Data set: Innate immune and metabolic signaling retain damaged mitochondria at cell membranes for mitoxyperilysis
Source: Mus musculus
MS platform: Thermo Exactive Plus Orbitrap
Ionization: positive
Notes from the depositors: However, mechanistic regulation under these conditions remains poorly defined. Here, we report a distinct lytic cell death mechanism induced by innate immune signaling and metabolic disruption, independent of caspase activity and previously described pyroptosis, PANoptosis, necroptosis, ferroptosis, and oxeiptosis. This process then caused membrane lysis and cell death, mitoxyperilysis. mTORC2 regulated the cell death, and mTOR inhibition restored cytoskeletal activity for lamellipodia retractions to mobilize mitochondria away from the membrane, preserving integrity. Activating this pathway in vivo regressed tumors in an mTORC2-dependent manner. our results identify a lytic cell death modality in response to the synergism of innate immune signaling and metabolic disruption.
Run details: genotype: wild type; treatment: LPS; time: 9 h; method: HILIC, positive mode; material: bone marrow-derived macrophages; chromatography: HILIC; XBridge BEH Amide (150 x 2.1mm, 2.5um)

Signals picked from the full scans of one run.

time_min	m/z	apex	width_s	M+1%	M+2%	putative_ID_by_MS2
0.12	123.0789	8.9e7	9	-	-
0.12	82.0524	6.4e7	9	4	6
0.12	163.1326	4.1e7	275	-	-
0.12	167.0924	4.7e6	9	6	-
0.12	149.0819	3.5e6	9	-	-
0.39	149.0820	5.4e6	14	-	-
0.39	67.0291	4.5e6	14	-	-
0.43	84.0555	4.2e6	14	-	-
0.99	149.0820	7.1e6	23	8	-
0.99	67.0291	5.4e6	20	-	-
0.99	84.0555	4.5e6	18	3	-
1.03	124.0867	2.4e8	45	7	-
1.03	107.0701	1.2e7	82	-	-
1.03	167.0925	7.7e6	32	8	-
1.03	60.0446	7.0e6	45	5	-
1.03	83.0558	3.9e6	45	-	-
1.07	85.0395	2.4e7	45	4	3
1.07	98.0712	1.2e7	45	5	-	C4H8N3+
1.07	99.0552	8.9e6	45	-	-
1.07	100.0630	5.1e6	45	6	-
1.07	72.0682	3.9e6	45	-	-
1.56	81.0447	3.5e7	166	-	-
1.56	179.0925	3.9e6	160	-	-
1.60	123.0790	1.4e8	43	-	-
1.60	82.0524	1.1e8	43	5	-
1.60	85.0395	3.0e7	43	3	-
1.60	271.2624	2.1e7	243	19	2	C17H35O2+
1.60	167.0925	8.0e6	18	8	-
1.60	100.0630	6.3e6	29	5	-
1.60	67.0291	5.8e6	29	-	-
1.60	297.2778	5.5e6	241	20	3
1.60	72.0682	4.7e6	29	-	-
1.79	140.0817	6.1e6	223	-	-
1.79	139.0739	4.2e6	45	-	-
1.83	84.0555	7.3e6	9	-	-
1.83	149.0820	7.0e6	29	-	-
2.01	139.1229	2.9e7	540	-	-	C8H15N2+
2.46	185.1646	5.4e6	612	-	-	C10H21N2O+
2.65	84.0555	6.6e6	11	-	-
2.73	156.1745	4.7e6	276	-	-
2.88	83.0603	7.8e6	141	-	-	C4H7N2+
2.88	154.1589	4.1e6	504	-	-
2.91	163.0976	1.2e7	223	-	-	C8H11N4+
3.02	144.1382	7.4e6	517	9	-	C8H18NO+
3.14	309.1112	1.1e8	16	22	2	C19H17O4+
3.14	354.1689	1.3e7	13	23	3	C21H24NO4+
3.14	382.2002	8.4e6	16	27	3
3.17	163.0388	6.5e6	16	8	-
3.25	157.1334	7.4e6	515	-	-	C8H17N2O+
3.51	610.1819	4.0e7	13	53	31
3.51	638.2134	5.7e6	11	55	28
3.51	684.2000	4.9e6	11	57	38
3.55	708.5088	1.4e7	11	47	12
3.55	663.4518	1.2e7	11	48	12
3.55	736.5404	9.8e6	11	49	12
3.55	536.1648	6.8e6	11	36	23
3.73	334.1770	5.9e6	9	-	-
3.77	357.2136	6.0e6	13	40	-
3.81	430.2426	1.1e8	9	23	3	C21H36NO8+
3.81	312.3252	4.7e6	16	21	-
3.85	308.2059	4.4e6	9	13	-
3.85	336.2371	3.8e6	7	-	-
3.88	326.3407	4.2e6	9	-	-
3.92	298.3096	6.7e6	9	-	-	C19H40NO+
3.99	203.1388	8.8e6	7	-	-	C9H19N2O3+
4.03	368.2632	5.1e6	9	21	-
4.03	292.2110	4.6e6	9	15	-
4.03	247.1534	3.6e6	9	-	-
4.03	396.2945	3.5e6	9	-	-
4.07	293.1950	2.5e7	9	15	-	C14H29O6+
4.07	338.2526	1.8e7	9	16	-	C16H36NO6+
4.07	421.3161	9.9e6	7	-	-
4.07	393.2848	6.5e6	7	-	-
4.07	310.2214	6.3e6	18	15	-
4.07	315.1768	3.7e6	9	-	-
4.07	376.2582	3.7e6	7	-	-
4.11	101.0596	1.1e7	11	5	-
4.11	449.3475	7.7e6	9	27	-
4.11	84.0555	3.3e6	9	-	-
4.14	280.2110	1.3e7	9	-	-	C13H30NO5+
4.14	235.1534	1.1e7	9	-	-	C11H23O5+
4.14	221.1379	1.1e7	11	8	3
4.14	266.1954	7.0e6	18	10	-
4.14	87.0440	4.8e6	16	-	-
4.18	279.1794	1.1e7	16	14	-	C13H27O6+
4.22	172.1330	1.9e7	9	-	-	C9H17NO2 [M+H]+
4.22	324.2370	1.3e7	16	13	-	C15H34NO6+
4.22	265.1638	4.5e6	18	11	-	C12H25O6+
4.22	296.2058	3.9e6	16	15	-
4.26	149.0820	5.3e6	18	-	-
4.33	294.2265	1.2e7	9	15	-	C14H32NO5+
4.33	249.1689	7.6e6	11	12	-	C12H25O5+
4.33	271.1508	5.3e6	9	-	-
4.33	185.1146	4.2e6	14	7	-
4.33	231.1585	3.6e6	9	-	-
4.37	109.1011	5.9e6	9	-	-
4.41	115.0753	4.6e6	16	-	-
4.44	191.1276	1.6e7	9	9	-	C9H19O4+
4.44	236.1851	1.3e7	9	11	-
4.44	213.1094	6.3e6	9	-	-
4.52	235.1535	3.8e6	11	-	-
4.56	280.2110	6.7e6	9	-	-
4.56	468.4401	3.5e6	9	36	-
4.59	185.1282	8.3e6	9	-	-
4.59	440.4087	8.0e6	9	28	-	C27H54NO3+
4.59	221.1047	7.5e6	11	-	-
4.59	127.0864	4.5e6	9	-	-
4.70	460.2684	9.3e7	9	28	4	C26H38NO6+
4.70	415.2104	8.0e7	9	26	3
4.70	309.2262	4.3e7	9	15	-	C15H33O6+
4.70	432.2370	3.8e7	11	26	3
4.70	488.2998	3.0e7	9	30	5
4.70	354.2839	2.2e7	9	20	-	C17H40NO6+
4.70	441.7869	1.1e7	9	48	-
4.70	119.0854	9.6e6	9	9	-
4.70	331.2081	8.1e6	9	14	-
4.70	294.8601	6.1e6	9	57	-
4.70	846.4383	4.9e6	9	57	14
4.70	117.0909	4.7e6	11	-	-
4.70	281.1375	4.3e6	22	15	-
4.70	326.2527	4.1e6	9	-	-
4.70	175.1327	3.9e6	11	-	-
4.74	251.1847	8.0e7	11	13	1
4.74	296.2423	2.7e7	11	14	-
4.74	273.1665	1.8e7	13	11	-
4.78	300.1978	2.6e7	7	32	-
4.78	599.3890	1.3e7	9	35	-
4.78	274.2117	6.1e6	9	-	-
4.78	246.1806	5.1e6	9	-	-
4.78	201.1231	4.0e6	9	-	-
4.85	124.0868	2.8e8	18	7	-
4.85	167.0925	8.8e6	9	7	-
4.85	149.0820	7.3e6	16	7	-
4.85	60.0446	7.2e6	18	4	-
4.85	67.0291	5.8e6	18	-	-
4.85	125.0838	3.5e6	16	-	-
4.89	316.2108	1.8e8	9	17	-
4.89	84.0555	4.8e6	13	-	-
4.89	199.1439	3.7e6	11	10	-
4.93	122.0963	1.7e7	9	8	-
4.93	300.1978	1.7e7	9	36	-
4.93	599.3889	7.4e6	9	36	-
4.93	635.3648	3.5e6	11	41	31
4.97	146.1174	7.5e6	7	-	-
4.97	72.0682	4.0e6	31	-	-
5.00	352.2319	4.7e6	13	14	-
5.04	295.2106	2.3e7	11	13	-	C14H31O6+
5.04	340.2683	1.2e7	11	17	-
5.04	111.1167	8.7e6	9	-	-
5.04	317.1925	4.5e6	9	15	-
5.08	259.1509	1.6e7	11	13	-
5.11	187.1439	1.0e8	9	-	-	C9H19N2O2+
5.11	316.2109	9.4e7	9	17	-	C16H30NO5+
5.11	193.1433	8.0e7	9	-	-
5.11	237.1691	7.1e7	11	12	1	C11H25O5+
5.11	238.2008	5.9e7	9	12	-
5.11	215.1250	3.3e7	7	-	-
5.11	282.2267	3.0e7	11	11	-
5.11	117.0909	1.6e7	9	-	-
5.11	210.1697	7.4e6	9	-	-
5.19	114.0912	6.2e8	7	7	-	C6H12NO+
5.19	74.0963	5.8e8	11	0	-
5.19	201.1595	1.2e8	7	-	-
5.19	476.2634	5.2e7	9	27	-	C26H38NO7+
5.19	154.1225	5.1e7	9	-	-	C9H16NO+
5.19	227.1749	4.5e7	9	-	-	C12H23N2O2+
5.19	75.0997	2.5e7	11	-	-
5.19	223.1536	2.5e7	7	-	-
5.19	268.2111	2.4e7	11	-	-
5.19	297.1324	1.7e7	9	16	-
5.19	179.1276	1.3e7	7	-	-
5.19	169.1334	1.3e7	9	-	-
5.19	183.1491	1.1e7	11	13	-
5.19	157.0835	9.3e6	9	-	-
5.19	431.2054	8.6e6	9	-	-
5.19	118.1225	7.6e6	16	6	-
5.19	102.0549	6.3e6	7	-	-
5.19	133.0646	5.8e6	9	-	-
5.19	87.0916	5.1e6	18	-	-
5.19	410.2737	4.8e6	7	-	-
5.19	173.2011	3.8e6	11	-	-
5.19	97.0647	3.3e6	9	-	-
5.22	145.1698	5.5e7	9	8	-	C8H21N2+
5.22	208.1806	5.3e7	45	13	-	C12H22N3+
5.22	165.1385	4.2e7	36	10	-	C10H17N2+
5.22	217.1044	3.9e7	7	-	-
5.22	240.1801	3.5e7	7	-	-
5.22	344.2058	3.4e7	7	19	-	C17H30NO6+
5.22	195.1226	2.9e7	7	-	-
5.22	72.0808	2.6e7	260	5	3
5.22	117.1385	2.4e7	9	7	-	C6H17N2+
5.22	284.2061	2.3e7	7	-	-
5.22	321.1300	2.1e7	7	15	-
5.22	299.1482	1.9e7	7	-	-	C15H23O6+
5.22	135.0804	1.7e7	9	-	-
5.22	193.1698	1.4e7	45	11	-	C12H21N2+
5.22	165.0757	1.3e7	9	-	-
5.22	328.2322	1.1e7	7	-	-
5.22	100.1120	1.1e7	31	5	-
5.22	208.1903	8.3e6	20	10	-
5.22	339.2884	8.0e6	7	-	-
5.22	143.1542	5.4e6	29	8	-
5.22	236.2116	4.8e6	34	19	-
5.22	279.2536	4.3e6	11	-	-
5.22	212.2118	3.4e6	34	13	-
5.22	290.1413	3.3e6	7	-	-
5.26	239.1485	1.1e7	7	-	-
5.26	460.2686	7.0e6	9	28	-
5.26	344.2268	5.7e6	7	-	-
5.26	182.1650	4.9e6	56	-	-
5.26	309.1258	4.7e6	9	-	-
5.26	786.5979	4.2e6	9	52	-
5.26	300.2008	3.6e6	13	-	-
5.26	388.2531	3.6e6	7	-	-
5.30	760.5819	1.1e7	11	51	10	PC 34:1, C42H82NO8P [M+H]+
5.30	627.5329	5.9e6	11	43	-
5.30	758.5660	5.7e6	11	51	-
5.30	144.9820	3.8e6	33	-	-
5.30	625.5170	3.4e6	9	-	-
5.34	173.0783	2.3e7	11	6	-
5.34	732.5514	1.3e7	13	42	-
5.34	151.0964	9.8e6	11	6	-
5.34	706.5356	7.1e6	13	39	10	PC 30:0, C38H76NO8P [M+H]+
5.34	734.5685	3.3e6	16	51	12
5.37	123.0551	3.0e8	11	8	-
5.45	185.1146	4.6e7	29	9	1
5.45	174.9976	7.5e6	25	5	-
5.52	85.0759	6.8e6	31	4	-
5.52	96.0807	3.3e6	83	-	-
5.75	156.1381	2.7e8	16	10	-
6.08	123.0790	1.6e8	74	6	1
6.08	82.0524	1.2e8	72	5	9
6.08	85.0395	4.8e7	16	3	2
6.08	81.0447	4.6e7	74	5	2
6.08	99.0552	1.1e7	63	4	3	C4H7N2O+
6.08	98.0712	1.1e7	67	4	-
6.08	100.0630	9.3e6	16	4	-
6.08	163.0976	9.2e6	94	9	-	C8H11N4+
6.08	72.0682	6.2e6	16	-	-
6.08	60.0446	5.8e6	74	4	-
6.08	140.0817	5.3e6	99	-	-
6.08	139.0739	5.2e6	92	6	-
6.12	67.0291	5.5e6	18	-	-
6.12	101.0709	3.5e6	117	-	-
6.23	124.0868	1.9e8	92	-	-
6.23	167.0925	8.6e6	18	-	-
6.23	149.0820	7.3e6	18	7	-
6.49	187.1439	5.6e7	20	10	-
6.64	83.0603	7.8e6	110	-	-	C4H7N2+
6.94	167.0926	9.7e6	11	7	-
6.94	84.0556	5.1e6	22	-	-
6.98	271.2624	2.2e7	56	17	2	C17H35O2+
6.98	125.0901	1.3e7	81	3	-
6.98	297.2778	5.4e6	92	22	-
6.98	179.0925	3.7e6	49	10	-
7.20	104.0705	3.3e6	16	-	-
7.54	98.0712	6.8e6	43	-	-
7.54	100.0630	4.7e6	22	-	-
7.54	84.0556	4.5e6	13	-	-
7.69	187.1439	1.1e7	38	8	-
7.73	98.0963	1.6e7	504	7	-	C6H12N+
7.73	126.1276	8.5e6	447	9	-	C8H16N+
7.73	169.1697	5.4e6	443	11	-	C10H21N2+
7.76	116.1069	3.4e7	153	6	-	C6H14NO+
7.76	70.0651	1.6e7	449	5	-
7.76	210.1961	1.4e7	506	-	-	C12H24N3+
7.76	150.1276	1.1e7	304	11	-	C10H16N+
7.76	124.1119	9.7e6	360	9	-	C8H14N+
7.76	195.1854	6.2e6	482	13	-	C12H23N2+
7.80	167.1541	2.4e7	483	-	-	C10H19N2+
7.80	156.1382	7.7e6	43	10	-
7.80	141.1385	5.4e6	543	-	-	C8H17N2+
7.80	152.1432	5.0e6	498	-	-	C10H18N+
7.84	217.1042	4.0e6	20	10	-
7.99	145.1698	1.7e7	84	9	-	C8H21N2+
7.99	173.0783	3.7e6	22	6	-
8.36	123.0552	4.1e7	47	8	-
8.52	117.1385	5.6e6	146	-	-
8.71	298.0960	2.4e7	23	12	4	5'-methylthioadenosine, C11H15N5O3S [M+H]+
8.93	123.0790	6.6e6	11	6	-
8.93	82.0525	4.6e6	11	-	-
9.24	80.9478	1.3e7	81	-	-
9.24	82.9448	4.8e6	79	-	-
9.32	380.1628	8.5e6	14	18	4	C18H26N3O4S+
9.36	160.0426	1.6e7	14	6	4
9.36	357.0869	1.3e7	11	16	4
9.36	335.1050	1.1e7	11	16	4	Penicillin G, C16H18N2O4S [M+H]+
9.36	176.0705	7.4e6	11	10	-
9.39	185.1146	8.8e7	53	9	-
9.39	174.9976	1.7e7	37	5	-
9.39	196.9795	8.9e6	65	6	-
9.43	123.0790	3.4e6	9	-	-
9.78	104.9922	4.6e6	37	-	-
10.17	170.0810	2.8e7	53	8	1	C8H11NO3 [M+H]+
10.17	152.0705	4.8e6	53	10	-
10.17	705.5877	4.0e6	9	43	10	SM 34:0;O2, C39H81N2O6P [M+H]+
10.28	488.2999	4.2e6	9	27	-
10.28	415.2105	3.3e6	9	-	-
10.32	703.5721	1.3e8	14	44	10
10.32	725.5542	1.9e7	12	43	8
10.36	184.0731	4.6e6	14	6	-
10.36	701.5567	3.9e6	12	38	-
10.40	689.5565	4.4e6	12	37	10
10.44	675.5406	9.7e6	12	37	8	SM 32:1;O2, C37H75N2O6P [M+H]+
10.44	284.3303	3.6e6	16	20	-	C19H42N+
10.48	400.3410	7.7e6	9	23	-	C23H46NO4+
10.48	351.3489	4.2e6	23	21	31
10.55	242.2836	3.6e8	21	18	1	C16H36N+
10.55	519.5371	1.5e7	16	35	31
10.59	415.2103	3.5e6	12	29	-
10.67	491.5057	9.4e6	21	33	30
10.67	372.3097	3.5e6	9	23	-
10.71	813.6814	4.2e6	16	51	13	SM 42:2;O2, C47H93N2O6P [M+H]+
10.75	214.2526	4.4e8	16	15	1
10.75	463.4744	9.6e6	14	31	32
10.75	627.5327	6.1e6	11	41	-
10.75	466.3282	5.9e6	11	25	-
10.75	731.6038	5.7e6	11	42	10	SM 36:1;O2, C41H83N2O6P [M+H]+
10.78	703.5722	1.4e8	14	44	10
10.78	228.2681	8.2e7	16	17	1	C15H34N+
10.78	464.3127	6.5e6	9	23	-
10.78	184.0731	5.1e6	14	6	-
10.78	725.5544	4.3e6	14	37	12
10.78	323.3178	3.7e6	16	17	32
10.86	415.2106	1.4e7	9	25	-
10.86	488.3000	9.1e6	9	27	-
10.86	473.2638	6.2e6	11	-	-
10.86	460.2686	6.2e6	11	-	-
10.86	432.2371	5.8e6	11	-	-
10.86	675.5408	4.5e6	11	38	-
10.90	524.3705	5.7e7	9	31	5	LPC 18:0, C26H54NO7P [M+H]+
10.90	438.2970	1.3e7	11	23	-	LPE O-16:1, C21H44NO6P [M+H]+
10.90	603.5337	5.0e6	14	45	-	C39H72O5 [M+H-H2O]+
10.90	546.3528	3.6e6	9	28	-
10.94	200.2371	4.7e7	16	14	1	C13H30N+
10.94	522.3549	2.0e7	9	27	-
10.94	284.3304	6.8e6	11	20	-	C19H42N+
10.94	762.5245	3.3e6	39	46	11
10.97	577.5177	3.5e6	14	42	8
10.97	510.3547	3.5e6	9	29	-
11.01	508.3753	3.8e6	9	27	-
11.05	496.3389	8.3e7	9	27	4	LPC 16:0, C24H50NO7P [M+H]+
11.05	518.3210	5.3e6	9	25	-	LPC 16:0, C24H50NO7P [M+Na]+
11.05	790.5561	4.1e6	75	47	-
11.09	482.3233	1.5e7	12	23	3
11.09	415.2104	6.4e6	12	24	-
11.09	494.3233	5.0e6	9	24	-
11.09	488.2999	4.4e6	12	27	-
11.09	473.2637	3.9e6	12	28	-
11.09	460.2685	3.4e6	12	-	-
11.13	482.3595	6.8e6	9	22	-
11.13	480.3076	3.8e6	12	23	-
11.21	454.2918	6.2e6	9	24	-	LPE 16:0, C21H44NO7P [M+H]+
11.21	468.3075	4.5e6	12	26	-	LPC 14:0, C22H46NO7P [M+H]+
11.24	167.0926	5.2e6	23	7	-
11.24	72.0808	4.3e6	124	-	-
11.28	524.3704	1.3e7	9	28	-	LPC 18:0, C26H54NO7P [M+H]+
11.32	522.3547	5.2e6	9	27	-	LPC 18:1, C26H52NO7P [M+H]+
11.32	438.2968	4.9e6	9	21	-	LPE O-16:1, C21H44NO6P [M+H]+
11.40	496.3389	2.5e7	10	25	4	LPC 16:0, C24H50NO7P [M+H]+
11.44	300.2888	1.0e7	12	18	-
11.44	282.2783	5.1e6	12	18	-
11.44	286.3096	3.8e6	12	19	-
11.44	339.2883	3.5e6	10	21	-
11.48	482.3232	5.2e6	10	25	-
11.64	130.1589	7.9e6	9	8	-
11.64	302.3044	4.4e6	19	19	-
11.72	192.1745	8.7e7	9	14	1
11.72	272.1848	2.3e7	9	15	-	C14H26NO4+
11.72	583.3227	7.6e6	12	31	5
11.72	623.3144	3.5e6	12	29	6
11.76	143.1178	3.5e6	79	7	-	C7H15N2O+
11.84	137.0456	4.7e8	21	5	-
11.84	182.1035	1.2e7	21	8	-
11.84	164.1361	7.5e6	390	-	-
11.87	113.0344	1.0e7	26	5	1
11.87	138.0427	6.5e6	23	5	-
11.91	248.2214	2.1e7	12	14	-	C13H30NO3+
11.95	163.1327	8.5e7	392	-	-
11.99	107.0702	1.8e7	390	-	-	C4H11O3+
12.03	404.1414	1.6e7	12	15	-
12.03	159.0276	1.0e7	21	4	-
12.03	89.0596	1.0e7	388	-	-
12.07	266.0879	4.3e6	21	10	-
12.11	284.0980	3.5e6	21	12	-	C10H14N5O5+
12.11	285.2164	3.5e6	9	-	-
12.22	170.1286	4.4e6	47	9	-	C8H16N3O+
12.26	268.1033	9.7e8	23	11	1	C10H13N5O4 [M+H]+
12.26	136.0617	6.5e7	23	6	-
12.26	269.1012	1.5e7	23	8	5
12.30	114.0661	6.0e7	23	4	-	C4H8N3O+
12.42	226.0819	5.1e6	26	9	-
12.62	164.0565	3.5e6	43	6	-
12.66	146.1175	4.9e6	12	7	-	C7H16NO2+
12.66	153.0406	4.4e6	19	5	-
12.74	220.1176	4.8e7	19	10	1	pantothenic acid, C9H17NO5 [M+H]+
12.74	339.2884	3.3e6	9	20	-
12.81	171.1489	4.2e8	9	10	-	C9H19N2O+
12.81	154.1225	1.2e7	9	9	-	C9H16NO+
12.81	377.2667	5.5e6	7	-	-
